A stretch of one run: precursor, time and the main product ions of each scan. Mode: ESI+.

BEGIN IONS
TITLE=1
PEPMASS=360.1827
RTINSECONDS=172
70.0129 398
83.9963 44
86.0487 635
87.0516 44
110.0294 69
116.0292 540
120.0404 578
121.0448 54
128.0679 66
132.0641 128
138.0555 41
155.0839 242
158.0845 93
183.0838 195
184.0685 66
201.0962 999
202.1004 80
211.0816 43
217.1083 724
218.1106 67
245.1078 70
263.1204 155
END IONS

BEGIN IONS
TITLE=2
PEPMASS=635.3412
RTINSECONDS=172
70.0128 74
86.0483 70
116.0288 32
120.0403 59
181.0676 35
183.1191 50
195.0847 37
209.0654 34
211.1174 46
217.0931 374
218.0977 39
229.1310 37
294.1638 60
296.1434 74
314.1555 999
315.1587 176
351.1898 31
391.2224 49
412.2096 29
419.2195 49
427.2473 47
617.3284 35
END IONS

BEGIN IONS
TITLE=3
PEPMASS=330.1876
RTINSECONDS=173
70.0129 56
71.9930 28
72.0294 53
86.0487 225
87.0524 27
100.0677 62
116.0291 130
118.0458 127
120.0416 28
128.0682 999
129.0699 73
132.0432 26
139.0859 71
149.0247 85
157.0999 98
171.0813 75
185.0995 79
185.1356 88
195.0863 23
213.0984 34
217.0937 117
229.1305 59
END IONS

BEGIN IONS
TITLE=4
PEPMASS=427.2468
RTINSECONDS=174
70.0130 178
86.0488 124
116.0286 89
120.0396 97
127.0475 230
128.0680 669
129.0699 58
136.0384 96
139.0867 325
155.0473 282
157.1002 158
167.0859 204
169.0651 166
169.1015 108
185.0992 319
195.0838 183
197.1027 56
213.0979 318
215.1140 999
216.1163 149
272.1417 116
314.1566 95
END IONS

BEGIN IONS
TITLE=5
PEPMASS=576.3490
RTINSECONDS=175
70.0130 60
110.0290 341
116.0293 181
138.0290 70
178.1037 161
183.1197 585
184.1229 72
211.1180 719
212.1216 97
223.1308 999
224.1332 140
229.1304 153
251.1288 663
252.1319 106
326.1927 386
327.1956 72
330.1857 51
439.2844 58
461.2808 123
573.2849 167
574.2880 59
576.3502 206
END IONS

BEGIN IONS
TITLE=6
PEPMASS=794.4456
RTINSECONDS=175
155.0473 124
212.0775 193
229.1298 56
281.1058 107
299.1178 274
351.1898 79
367.1864 54
384.2137 153
394.1982 134
412.2101 409
413.2125 91
527.2792 999
528.2814 285
529.2845 55
566.2941 83
651.3843 133
652.3875 56
661.3687 86
662.3614 68
679.3793 520
680.3817 213
794.4460 483
END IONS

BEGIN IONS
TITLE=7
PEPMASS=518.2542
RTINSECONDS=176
86.0488 25
110.0295 24
116.0291 53
120.0406 30
129.0641 31
217.0579 27
229.1318 26
230.0790 99
245.1066 37
266.0941 25
290.0948 25
306.0901 379
307.0922 50
351.1905 31
373.1728 138
374.1762 33
401.1718 29
418.1981 29
419.1812 934
420.1851 197
421.1884 35
518.2550 999
END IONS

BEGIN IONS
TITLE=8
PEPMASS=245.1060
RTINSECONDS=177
70.0130 139
86.0482 20
91.0076 25
93.0232 14
98.0148 255
103.0104 91
105.0261 25
111.9843 28
120.0403 791
121.0434 56
125.0314 23
126.0385 35
131.0108 28
137.0343 27
148.0405 25
153.0317 133
154.0392 999
155.0429 62
172.0812 134
189.1108 13
217.1078 74
245.1067 91
END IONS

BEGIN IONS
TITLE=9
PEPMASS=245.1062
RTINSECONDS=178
70.0130 154
86.0486 68
91.0072 27
93.0234 18
98.0149 273
103.0102 87
105.0256 29
111.9848 26
120.0402 875
121.0441 67
125.0315 22
126.0395 37
131.0108 22
137.0333 23
148.0415 17
153.0314 125
154.0395 999
155.0429 64
172.0807 136
173.0852 15
217.1083 60
245.1077 90
END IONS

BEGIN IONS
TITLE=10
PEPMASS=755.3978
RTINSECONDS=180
86.0481 119
116.0304 119
120.0401 190
183.0838 119
184.0786 96
191.0201 88
201.0959 313
212.0773 616
229.0948 162
229.1312 999
230.1354 132
298.1237 106
318.1299 170
326.1923 151
336.1408 91
440.2437 738
441.2455 175
508.1817 119
526.1957 160
527.2448 142
736.3012 105
755.3990 189
END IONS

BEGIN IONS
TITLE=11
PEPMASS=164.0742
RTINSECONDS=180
76.9883 18
79.0047 154
95.0032 21
103.0102 235
104.0136 20
105.0012 48
105.0263 999
106.0299 77
END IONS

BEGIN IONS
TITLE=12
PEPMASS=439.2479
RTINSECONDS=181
70.0130 236
72.0291 82
86.0487 299
98.0516 54
110.0287 45
116.0293 999
117.0332 66
120.0403 43
126.0152 44
183.0828 150
183.1196 664
184.1230 81
197.1008 258
197.1385 58
211.1184 636
212.1215 93
213.0981 211
225.0995 44
229.1308 209
230.1321 41
324.2142 68
326.1931 110
END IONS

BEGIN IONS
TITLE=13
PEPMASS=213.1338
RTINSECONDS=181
71.9933 52
72.0293 340
84.0320 207
86.0480 207
98.0518 64
100.0309 139
110.0283 34
112.0217 58
112.9921 95
113.0273 46
113.9988 37
114.0495 146
132.9198 69
140.1070 999
141.1101 99
150.9335 76
154.0414 33
167.0856 202
168.1058 228
170.0693 50
185.1357 100
213.1337 96
END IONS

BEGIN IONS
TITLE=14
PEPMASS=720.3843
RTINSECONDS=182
180.0722 19
195.0846 20
198.0847 18
216.0975 69
229.1313 16
234.1107 44
263.1188 226
264.1218 38
277.1348 13
279.1517 51
297.1638 47
307.1484 62
315.1758 30
325.1609 33
333.1874 16
343.1733 28
360.1794 999
361.1827 247
362.1856 32
636.3405 14
666.3517 32
667.3523 15
END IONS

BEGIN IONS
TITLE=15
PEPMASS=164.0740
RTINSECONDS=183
76.9892 12
79.0046 150
95.0036 19
103.0101 230
104.0143 25
105.0016 45
105.0261 999
106.0303 79
END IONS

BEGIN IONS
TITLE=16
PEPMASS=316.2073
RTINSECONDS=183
70.0132 210
86.0480 999
104.9899 153
116.0290 177
120.0146 106
120.0403 115
122.0311 247
130.0269 182
132.0638 518
146.0240 90
149.0252 276
150.0305 431
157.1003 362
159.0578 316
166.0285 104
168.0448 89
184.0548 270
185.0985 122
203.1115 263
233.1169 77
235.1319 148
258.0664 124
END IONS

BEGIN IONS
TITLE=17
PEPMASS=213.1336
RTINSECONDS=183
71.9927 60
72.0291 307
83.0091 83
84.0317 100
84.9900 91
86.0484 210
100.0314 61
110.0313 62
114.0494 191
125.0316 139
132.9209 150
137.0359 83
137.0722 71
140.1057 999
141.1099 67
150.9339 142
165.0714 259
167.0852 151
168.1057 117
168.9466 61
185.0394 72
185.1348 80
END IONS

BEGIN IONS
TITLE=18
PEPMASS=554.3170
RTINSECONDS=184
70.0130 59
86.0485 25
98.0150 12
126.0158 42
155.0840 18
167.0854 20
183.0836 14
183.1192 12
195.0842 47
200.1118 56
201.0961 95
213.0975 11
228.1106 12
229.0954 22
229.1307 839
230.1344 109
263.1183 14
326.1928 999
327.1960 195
328.1981 24
360.1790 12
END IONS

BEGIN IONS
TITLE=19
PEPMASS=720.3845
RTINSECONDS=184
195.0850 25
198.0847 22
216.0976 67
229.1298 23
234.1103 43
249.1371 20
263.1183 241
264.1216 41
277.1350 15
279.1512 58
297.1639 34
307.1494 60
315.1758 33
325.1612 32
326.1929 20
333.1874 15
343.1734 25
360.1795 999
361.1826 244
362.1853 33
636.3400 15
666.3513 33
END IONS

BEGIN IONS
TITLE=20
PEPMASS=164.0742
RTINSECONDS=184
76.9881 19
79.0046 148
95.0044 21
103.0101 227
104.0142 18
105.0005 51
105.0263 999
106.0301 83
143.0376 11
144.0445 18
END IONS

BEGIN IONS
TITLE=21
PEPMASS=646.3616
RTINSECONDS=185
86.0481 160
116.0296 380
136.0473 163
164.0493 382
180.0474 399
182.0619 463
183.1193 853
211.1184 999
212.1220 144
229.1309 438
249.1477 148
277.1467 358
293.1423 208
295.1584 251
297.1390 323
315.1498 235
321.1416 436
323.1566 270
326.1931 850
327.1970 203
360.1793 232
531.2894 166
END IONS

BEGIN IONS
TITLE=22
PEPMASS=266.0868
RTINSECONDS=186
106.9920 11
109.0080 17
134.0084 287
135.0111 22
139.9906 13
149.9650 15
152.0221 51
164.9906 115
166.9932 44
182.0195 999
183.0220 74
184.0160 32
194.0211 27
200.0658 12
205.0276 26
216.0208 10
231.0461 35
248.0744 60
266.0866 55
END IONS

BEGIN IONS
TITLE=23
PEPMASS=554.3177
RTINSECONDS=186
70.0130 48
86.0485 22
116.0287 11
126.0156 35
155.0840 22
167.0859 18
183.0831 19
183.1190 25
195.0844 36
200.1118 98
201.0959 67
211.1185 19
213.0977 13
228.1106 24
229.0962 20
229.1309 757
230.1339 91
263.1186 12
325.1736 12
326.1928 999
327.1960 186
328.1980 25
END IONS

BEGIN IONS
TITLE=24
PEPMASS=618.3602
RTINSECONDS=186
116.0295 180
150.0313 184
152.0473 627
180.0468 126
183.1190 527
211.1182 727
229.1307 277
245.1146 268
247.1332 228
263.1221 361
265.1459 521
273.1158 427
275.1311 178
293.1430 999
294.1449 208
326.1928 454
360.1802 470
477.9826 168
503.2932 192
540.0029 427
558.0145 134
618.3607 340
END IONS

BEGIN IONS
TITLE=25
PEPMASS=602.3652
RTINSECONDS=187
116.0295 205
136.0493 452
164.0492 541
166.0288 381
183.1196 627
211.1181 723
212.1213 81
229.1308 187
249.1495 554
250.1531 99
251.1293 103
261.1156 84
263.1179 78
277.1471 999
278.1504 181
279.1263 257
326.1931 442
327.1960 88
376.1878 91
487.2969 213
599.3317 83
602.3661 312
END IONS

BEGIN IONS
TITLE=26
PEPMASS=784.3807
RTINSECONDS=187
116.0295 103
216.0983 191
217.1078 406
234.1100 136
245.1062 812
246.1096 138
263.1185 177
313.1388 201
341.1360 286
343.1514 402
353.1369 115
360.1798 999
361.1772 292
371.1489 485
372.1519 113
379.1746 143
389.1608 124
585.2699 102
615.2826 116
700.3379 144
730.3487 170
731.3527 102
END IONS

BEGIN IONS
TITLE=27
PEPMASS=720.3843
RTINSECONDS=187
116.0292 65
183.1188 66
195.0826 39
199.1542 56
211.1183 76
216.0971 89
217.1044 41
229.0955 45
229.1296 145
234.1092 80
244.1075 84
263.1182 268
279.1527 65
297.1637 55
307.1477 64
315.1752 44
326.1937 116
341.1672 81
342.1867 87
343.1765 54
360.1792 999
361.1832 275
END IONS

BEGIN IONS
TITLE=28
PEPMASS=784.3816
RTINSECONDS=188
116.0294 96
216.0973 188
217.1079 464
234.1110 164
245.1063 788
246.1096 127
263.1194 173
313.1392 241
341.1355 284
343.1516 451
344.1559 93
353.1374 116
360.1797 999
361.1751 283
371.1483 506
372.1532 121
379.1761 129
389.1603 133
615.2820 98
700.3367 130
701.3402 81
730.3484 169
END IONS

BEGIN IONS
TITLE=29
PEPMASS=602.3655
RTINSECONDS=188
116.0293 109
136.0493 397
164.0493 826
165.0522 90
166.0292 152
183.1195 350
211.1180 417
212.1207 56
229.1308 95
234.1006 43
247.1332 46
249.1137 45
249.1492 397
250.1528 71
277.1472 999
278.1499 159
279.1264 107
326.1928 256
327.1960 43
487.2972 181
488.3009 49
602.3661 319
END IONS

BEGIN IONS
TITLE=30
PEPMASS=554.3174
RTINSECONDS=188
70.0130 50
86.0486 29
98.0146 13
116.0294 23
126.0155 30
141.0652 11
155.0835 20
167.0862 14
183.0843 16
183.1197 26
195.0848 40
200.1123 69
201.0964 89
211.1190 22
213.0971 22
228.1111 22
229.0955 28
229.1308 773
230.1343 102
326.1934 999
327.1969 185
328.1987 24
END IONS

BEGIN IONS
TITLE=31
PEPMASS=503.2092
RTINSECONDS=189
70.0126 125
86.0486 107
110.0289 72
116.0293 328
120.0404 165
130.0269 90
134.0336 220
156.0436 165
183.0615 193
183.1195 63
184.0461 423
185.0498 92
188.0416 95
213.0979 61
229.0728 999
229.1315 65
230.0770 145
247.1322 160
275.1298 92
292.1833 129
327.1316 93
431.2293 69
END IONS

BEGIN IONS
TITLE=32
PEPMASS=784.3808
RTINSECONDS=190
116.0298 148
215.1138 137
216.0971 157
217.1083 386
229.1296 160
245.1054 729
263.1192 175
313.1389 178
326.1923 164
341.1356 229
341.1666 129
343.1522 430
360.1801 999
361.1795 280
371.1478 446
379.1769 127
389.1611 129
407.1731 116
409.2357 251
615.2828 120
700.3412 127
730.3492 165
END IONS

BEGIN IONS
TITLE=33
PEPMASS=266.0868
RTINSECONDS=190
105.0255 31
106.9901 14
109.0072 15
110.0284 17
120.0411 14
134.0086 230
135.0135 24
149.9626 23
152.0220 59
158.0347 16
164.9899 126
166.9954 39
182.0194 999
183.0226 65
184.0156 29
194.0221 42
205.0260 23
219.0272 13
231.0460 29
237.0390 15
248.0754 48
266.0860 44
END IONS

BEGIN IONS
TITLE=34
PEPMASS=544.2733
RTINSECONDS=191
70.0128 266
86.0486 162
110.0287 63
116.0288 342
120.0404 613
156.0446 74
159.0585 63
173.0610 999
174.0659 80
183.0835 92
183.1184 82
195.0856 104
197.1006 135
211.1164 75
213.0950 64
215.1142 116
217.1077 73
229.1315 216
244.1058 64
263.1180 113
320.1471 100
326.1912 68
END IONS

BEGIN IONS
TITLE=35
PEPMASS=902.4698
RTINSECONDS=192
184.0786 49
212.0773 362
229.1309 799
230.1349 83
326.1927 86
332.1101 72
343.1841 76
350.1221 263
351.1240 59
423.2164 57
435.2166 131
438.1551 58
440.2434 999
441.2463 243
447.1812 50
463.2125 93
551.2443 49
560.2702 59
579.2410 108
674.3187 166
675.3185 67
902.4702 607
END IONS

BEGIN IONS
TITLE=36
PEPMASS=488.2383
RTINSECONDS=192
70.0130 141
86.0479 96
116.0293 999
117.0327 81
120.0398 121
134.0337 553
178.0678 88
206.0670 135
213.0977 499
217.1076 73
229.0762 94
229.1309 143
233.0790 67
247.1340 380
251.0993 90
275.1314 319
346.1719 71
362.1336 89
475.2227 73
482.1820 74
485.2814 197
486.2856 79
END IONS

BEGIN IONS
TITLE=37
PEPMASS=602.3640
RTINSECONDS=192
86.0485 80
116.0296 182
136.0491 419
164.0129 709
164.0492 891
165.0522 107
183.1197 489
211.1181 631
212.1208 81
229.0742 97
229.1303 214
249.1129 188
249.1490 444
250.1531 73
277.1114 288
277.1469 999
278.1497 195
326.1935 315
346.1738 99
374.1707 75
487.2969 179
602.3666 376
END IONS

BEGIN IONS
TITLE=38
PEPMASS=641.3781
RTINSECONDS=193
70.0129 43
116.0299 37
183.1200 57
195.1199 26
211.1202 30
217.1078 59
223.1212 23
225.1480 80
227.0797 29
229.1314 113
244.1076 85
245.1063 46
263.1201 27
265.1456 71
326.1939 43
341.1687 88
360.1802 27
362.2083 29
481.2883 85
482.2909 30
544.3209 49
641.3787 999
END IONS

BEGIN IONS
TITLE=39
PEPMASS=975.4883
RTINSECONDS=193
134.0336 139
206.0654 107
211.1182 165
247.1332 124
275.1311 173
326.1933 377
374.1712 85
439.2848 85
482.1838 99
485.2822 137
503.2200 80
509.1954 349
510.1982 79
600.3508 335
601.3524 131
622.2841 338
623.2886 106
650.2795 812
651.2828 270
860.4229 340
861.4248 155
975.4890 999
END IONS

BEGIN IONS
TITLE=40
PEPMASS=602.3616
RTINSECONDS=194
86.0483 76
116.0291 193
136.0491 409
164.0131 653
164.0490 821
165.0525 89
183.1200 441
199.0799 178
211.1185 529
212.1209 82
227.0794 115
229.1309 456
249.1128 137
249.1494 413
277.1110 246
277.1469 999
278.1501 167
326.1933 324
342.1675 71
374.1666 87
487.2964 145
602.3668 323
END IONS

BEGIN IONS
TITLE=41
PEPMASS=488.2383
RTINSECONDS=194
70.0134 253
86.0482 190
116.0294 999
120.0403 118
134.0336 497
148.0282 75
173.0972 84
178.0672 69
206.0708 119
213.0976 925
214.1014 78
226.0947 76
229.1321 308
233.0762 72
247.1345 310
251.1010 159
263.1201 114
275.1327 201
326.1935 183
346.1737 75
454.2230 76
485.2802 119
END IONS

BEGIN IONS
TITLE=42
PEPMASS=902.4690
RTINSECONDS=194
116.0293 86
120.0408 77
183.1202 73
211.1180 104
212.0774 352
229.1307 999
230.1332 97
244.1077 111
326.1937 231
343.1852 93
350.1217 259
360.1797 81
435.2147 104
438.1531 113
440.2442 853
441.2428 235
463.2129 86
551.2418 115
579.2397 339
674.3165 151
789.3838 90
902.4638 445
END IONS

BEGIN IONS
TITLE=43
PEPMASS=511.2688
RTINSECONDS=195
70.0130 680
86.0498 299
110.0290 145
116.0296 999
120.0409 645
130.0261 141
183.1178 280
192.0863 209
195.0842 143
199.0897 310
211.1165 168
217.1070 172
229.1316 695
245.1013 158
255.1123 206
256.1197 263
283.1098 671
284.1229 494
326.1917 165
364.1865 223
372.1648 190
511.2635 568
END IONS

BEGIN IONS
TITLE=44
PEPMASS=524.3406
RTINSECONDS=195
70.0132 89
72.0293 26
86.0484 58
116.0294 196
169.1017 999
170.1049 109
185.1352 199
186.1386 30
197.1008 813
198.1042 99
211.1178 51
213.1339 157
214.1379 29
215.1136 95
267.1875 23
310.1965 103
311.1992 22
312.1765 229
313.1795 45
381.2750 22
409.2730 36
425.2680 24
END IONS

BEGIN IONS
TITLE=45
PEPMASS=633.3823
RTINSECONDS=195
86.0489 215
116.0293 145
171.0452 136
187.1150 198
197.1007 216
201.0962 148
211.1187 170
215.1135 165
217.1073 283
229.1307 619
245.0728 228
245.1641 172
258.0870 197
270.1261 144
273.0731 136
284.1428 162
326.1931 999
327.1956 171
360.1811 130
371.1810 255
389.1927 163
633.3828 271
END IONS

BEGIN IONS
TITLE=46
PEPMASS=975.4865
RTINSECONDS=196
116.0293 94
206.0641 94
211.1170 156
229.1300 293
244.1091 98
275.1291 95
326.1928 999
327.1972 169
360.1800 133
439.2839 101
509.1929 276
600.3507 310
601.3499 96
622.2872 236
623.2925 94
650.2787 714
651.2838 267
653.3622 149
654.3560 108
860.4240 300
861.4266 156
975.4859 794
END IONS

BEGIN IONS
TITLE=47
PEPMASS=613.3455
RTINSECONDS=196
70.0135 58
116.0294 169
175.0301 47
183.1196 553
184.1226 97
193.0434 204
211.1180 584
212.1214 81
229.1304 140
243.1005 34
244.1068 26
260.1300 999
261.1328 160
263.1181 66
288.1282 468
289.1296 90
326.1931 272
327.1961 56
351.1907 30
352.1914 32
360.1790 101
385.1880 98
END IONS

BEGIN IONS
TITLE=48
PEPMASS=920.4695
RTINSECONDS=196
195.0857 50
213.0974 104
217.1085 74
227.0793 139
229.1301 89
245.1046 83
269.1315 43
297.1286 90
326.1932 118
344.1688 999
345.1705 178
360.1796 88
394.1907 91
471.2215 54
491.2462 52
541.2631 51
577.2858 42
588.3021 523
589.3055 162
590.3043 43
758.4158 47
800.4236 65
END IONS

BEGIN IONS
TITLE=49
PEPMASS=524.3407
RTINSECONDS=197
70.0131 98
72.0293 30
86.0483 55
116.0293 189
169.1018 999
170.1050 105
183.1191 20
185.1356 175
186.1383 22
197.1008 737
198.1040 94
211.1180 47
213.1343 143
214.1369 22
215.1131 95
216.1161 18
296.1805 16
310.1967 75
311.1991 22
312.1761 215
313.1806 33
409.2720 28
END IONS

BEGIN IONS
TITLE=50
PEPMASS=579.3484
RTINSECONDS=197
70.0130 46
86.0489 110
113.0290 33
116.0295 18
120.0396 15
126.0163 34
141.0281 14
167.0859 17
183.1188 22
195.0854 38
209.1034 18
211.1173 21
226.1310 248
227.1344 33
229.1308 659
230.1346 78
254.1282 109
255.1304 20
263.1181 13
326.1928 999
327.1964 192
328.1973 26
END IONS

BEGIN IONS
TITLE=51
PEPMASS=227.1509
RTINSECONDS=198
69.0171 142
70.0127 59
86.0483 999
97.0305 285
111.0488 284
113.0298 561
114.0014 63
114.0492 330
125.0301 310
126.0527 141
139.0511 404
153.1048 96
154.1255 868
155.1278 118
169.0462 64
181.1038 977
182.0510 89
182.1062 88
182.1267 157
199.1565 120
225.1172 96
227.1537 103
END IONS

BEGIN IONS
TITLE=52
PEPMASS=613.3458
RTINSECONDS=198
70.0127 139
116.0292 202
183.1197 702
184.1224 144
193.0443 207
211.1182 500
217.1089 135
229.1315 262
260.1301 999
261.1342 146
263.1186 110
266.0938 196
267.0974 184
288.1272 457
326.1927 323
351.1913 397
352.1926 453
353.1965 86
360.1797 172
379.1879 82
380.1905 125
385.1873 92
END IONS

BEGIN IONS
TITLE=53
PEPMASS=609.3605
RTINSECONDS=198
70.0131 114
116.0286 89
183.1194 360
184.1225 47
193.0430 33
211.1169 143
217.1081 80
218.1112 36
229.1309 99
231.1467 54
238.0958 70
260.1296 197
266.0934 472
267.0984 81
288.1274 95
326.1933 99
351.1895 999
352.1925 206
379.1871 258
380.1888 55
450.2645 76
478.2618 92
END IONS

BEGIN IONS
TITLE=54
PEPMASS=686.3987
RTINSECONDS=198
70.0128 119
116.0292 260
169.1020 629
197.1012 999
198.1030 174
217.1086 280
227.1503 270
229.1304 323
234.1096 164
245.1059 134
255.1495 453
311.1810 248
312.1766 850
313.1780 178
326.1917 150
339.1781 173
340.1196 139
352.2116 189
360.1786 173
436.2384 192
451.2874 176
684.3862 188
END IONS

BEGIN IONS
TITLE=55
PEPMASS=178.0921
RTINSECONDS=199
76.9885 13
79.0046 103
95.0031 11
98.9304 15
103.0099 176
105.0009 33
105.0262 999
106.0296 55
END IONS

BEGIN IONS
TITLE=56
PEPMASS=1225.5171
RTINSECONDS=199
217.1090 22
245.1062 23
340.1183 26
360.1796 60
361.1828 24
459.2006 24
460.2011 13
487.1957 33
488.1988 21
489.1982 11
602.2637 52
603.2668 47
604.2653 22
624.2467 999
625.2495 328
626.2483 103
627.2489 22
640.2117 13
END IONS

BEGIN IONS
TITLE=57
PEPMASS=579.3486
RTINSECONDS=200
70.0129 41
86.0489 91
113.0290 28
116.0296 19
120.0401 14
126.0155 24
141.0289 17
167.0851 16
183.1198 15
195.0857 38
209.1024 18
211.1180 17
226.1309 249
227.1347 35
229.1310 632
230.1345 88
254.1290 109
255.1326 19
308.1807 14
326.1930 999
327.1962 210
328.1984 19
END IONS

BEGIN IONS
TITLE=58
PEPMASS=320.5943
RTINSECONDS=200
70.0131 205
83.9961 127
104.0095 78
116.0296 215
120.0408 100
126.0518 257
154.0520 98
162.0591 89
167.0508 145
171.9974 131
180.0831 257
190.0094 121
200.0449 176
208.0223 197
228.0779 146
251.0750 172
265.0739 160
274.0798 999
275.0830 131
292.0650 81
303.0816 97
317.0348 104
END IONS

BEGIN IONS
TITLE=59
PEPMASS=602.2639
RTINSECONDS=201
70.0130 182
116.0296 207
120.0402 40
167.0490 148
215.0593 64
217.1083 999
218.1116 159
243.0573 78
245.1063 360
246.1107 59
257.0742 69
263.1191 126
264.1220 22
312.1218 23
340.1191 343
341.1223 70
342.1177 22
360.1803 178
361.1834 41
459.2000 71
460.2032 19
487.1965 31
END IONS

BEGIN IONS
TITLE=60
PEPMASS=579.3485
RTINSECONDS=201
70.0131 36
86.0485 101
113.0290 19
116.0294 24
120.0402 30
126.0160 26
141.0295 21
167.0869 17
183.1204 14
195.0850 39
209.1015 26
213.0972 19
226.1308 246
227.1336 37
229.1306 647
230.1338 78
254.1289 100
255.1307 18
263.1184 15
326.1928 999
327.1958 192
328.1975 25
END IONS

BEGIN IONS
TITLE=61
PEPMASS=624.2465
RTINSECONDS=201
116.0296 15
183.1195 17
197.1005 17
211.1185 17
217.1085 40
229.1307 40
245.1069 17
326.1925 16
382.1625 15
393.9589 20
413.9674 16
415.9614 16
455.9821 20
475.9897 28
477.9826 46
481.1818 27
527.1907 66
528.1944 19
540.0034 112
558.0139 42
622.0294 999
624.2468 336
END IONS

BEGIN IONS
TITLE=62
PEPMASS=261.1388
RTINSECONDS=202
86.0485 102
91.0076 51
98.9305 133
103.0101 110
105.0262 95
112.9926 103
114.0498 50
116.9455 78
120.0403 999
121.0429 61
130.0269 59
132.0429 84
146.0245 87
170.0719 51
173.0396 256
188.1147 325
201.0382 80
214.0727 185
215.0898 58
216.1117 56
227.0444 65
242.0694 176
END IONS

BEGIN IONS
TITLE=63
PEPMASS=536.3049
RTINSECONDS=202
70.0132 103
86.0483 23
116.0297 65
126.0155 32
136.0381 46
146.0273 26
169.1016 58
169.1378 58
178.0547 48
183.0830 64
195.0860 35
197.1015 40
197.1366 65
213.0977 84
225.1359 107
229.1304 999
230.1348 137
277.1342 27
308.1424 24
322.1966 33
326.1929 746
327.1954 133
END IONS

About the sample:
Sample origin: Photobacterium galatheae
Instrument: impact HD
Medium: DSMZ medium 535
Strain: DSM 100496
Setting: growth temperature 30 C
Extract: methanol
Data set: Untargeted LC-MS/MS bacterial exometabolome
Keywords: Natural products
MassIVE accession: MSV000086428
